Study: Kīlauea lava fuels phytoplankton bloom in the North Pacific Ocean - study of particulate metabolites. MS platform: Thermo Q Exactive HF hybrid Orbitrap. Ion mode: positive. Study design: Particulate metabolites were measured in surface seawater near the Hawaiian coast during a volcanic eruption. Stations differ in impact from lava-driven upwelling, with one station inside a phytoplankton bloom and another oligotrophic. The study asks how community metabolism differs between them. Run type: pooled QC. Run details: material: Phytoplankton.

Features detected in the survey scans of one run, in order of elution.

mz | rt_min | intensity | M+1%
428.674 | 0.75 | 3.1e5 | -
311.817 | 0.75 | 3.1e5 | -
238.821 | 0.75 | 3.0e5 | -
185.092 | 0.75 | 3.0e5 | -
130.086 | 0.75 | 2.8e5 | -
544.590 | 0.75 | 2.8e5 | -
398.734 | 0.75 | 2.5e5 | -
210.856 | 0.75 | 2.3e5 | -
158.104 | 0.76 | 5.8e5 | -
215.016 | 0.76 | 5.7e5 | -
187.108 | 0.76 | 5.5e5 | -
149.063 | 0.76 | 4.9e5 | -
231.971 | 0.76 | 4.0e5 | -
174.113 | 0.76 | 3.9e5 | -
145.001 | 0.76 | 2.8e5 | -
158.081 | 0.76 | 2.4e5 | -
93.022 | 0.76 | 2.3e5 | -
319.849 | 0.76 | 2.2e5 | -
186.028 | 0.76 | 2.1e5 | -
127.073 | 0.77 | 6.5e5 | -
291.105 | 0.77 | 6.1e5 | -
158.965 | 0.77 | 2.5e5 | -
208.859 | 0.77 | 2.2e5 | -
120.033 | 0.77 | 2.0e5 | -
269.873 | 0.77 | 1.8e5 | -
323.843 | 0.77 | 1.7e5 | -
167.074 | 0.78 | 5.3e5 | -
260.936 | 0.78 | 4.6e5 | -
102.536 | 0.78 | 4.0e5 | -
262.933 | 0.78 | 3.8e5 | -
175.913 | 0.78 | 2.9e5 | -
273.095 | 0.78 | 2.8e5 | -
247.948 | 0.78 | 2.6e5 | -
163.012 | 0.78 | 2.3e5 | -
115.958 | 0.78 | 2.1e5 | -
162.015 | 0.78 | 2.0e5 | -
444.746 | 0.79 | 3.5e5 | -
342.790 | 0.79 | 3.1e5 | -
391.032 | 0.79 | 2.7e5 | -
213.036 | 0.79 | 2.4e5 | -
156.102 | 0.79 | 2.4e5 | -
198.011 | 0.79 | 1.9e5 | -
504.701 | 0.79 | 1.9e5 | -
115.076 | 0.79 | 1.9e5 | -
216.940 | 0.79 | 1.6e5 | -
186.113 | 0.80 | 5.9e5 | -
270.869 | 0.80 | 4.6e5 | -
265.132 | 0.80 | 4.4e5 | -
458.708 | 0.80 | 4.3e5 | -
96.045 | 0.80 | 3.5e5 | -
400.749 | 0.80 | 3.5e5 | -
338.857 | 0.80 | 2.9e5 | -
139.052 | 0.80 | 2.8e5 | -
369.051 | 0.80 | 2.6e5 | -
284.832 | 0.80 | 2.6e5 | -
502.704 | 0.80 | 2.5e5 | -
238.067 | 0.80 | 2.1e5 | -
129.052 | 0.81 | 6.3e5 | -
336.860 | 0.81 | 6.3e5 | -
130.050 | 0.81 | 4.9e5 | -
148.043 | 0.81 | 4.4e5 | -
166.916 | 0.81 | 4.3e5 | -
182.067 | 0.81 | 3.4e5 | -
351.117 | 0.81 | 3.4e5 | -
326.832 | 0.81 | 3.3e5 | -
386.787 | 0.81 | 2.6e5 | -
442.749 | 0.81 | 2.5e5 | -
446.743 | 0.81 | 2.0e5 | -
108.045 | 0.81 | 1.9e5 | -
572.629 | 0.81 | 1.9e5 | -
287.897 | 0.81 | 1.5e5 | -
180.894 | 0.82 | 6.2e5 | -
262.050 | 0.82 | 5.1e5 | -
396.816 | 0.82 | 3.9e5 | -
191.054 | 0.82 | 3.8e5 | -
192.160 | 0.82 | 3.3e5 | -
168.102 | 0.82 | 2.9e5 | -
284.850 | 0.82 | 2.8e5 | -
129.091 | 0.82 | 2.2e5 | -
253.937 | 0.82 | 1.7e5 | -
258.981 | 0.82 | 1.6e5 | -
94.006 | 0.83 | 2.1e5 | -
166.053 | 0.83 | 1.9e5 | -
99.081 | 0.83 | 1.5e5 | -
210.913 | 0.83 | 1.4e5 | -
306.852 | 0.84 | 4.4e5 | -
122.060 | 0.84 | 3.4e5 | -
226.891 | 0.84 | 2.2e5 | -
364.811 | 0.84 | 2.1e5 | -
177.132 | 0.84 | 2.0e5 | -
338.960 | 0.84 | 1.4e5 | -
171.138 | 0.84 | 1.4e5 | -
229.958 | 0.85 | 5.3e5 | -
99.056 | 0.85 | 4.0e5 | -
207.069 | 0.85 | 3.9e5 | -
267.918 | 0.85 | 3.1e5 | -
352.846 | 0.85 | 2.7e5 | -
125.096 | 0.85 | 2.6e5 | -
316.978 | 0.85 | 2.3e5 | -
175.119 | 0.85 | 1.4e5 | -
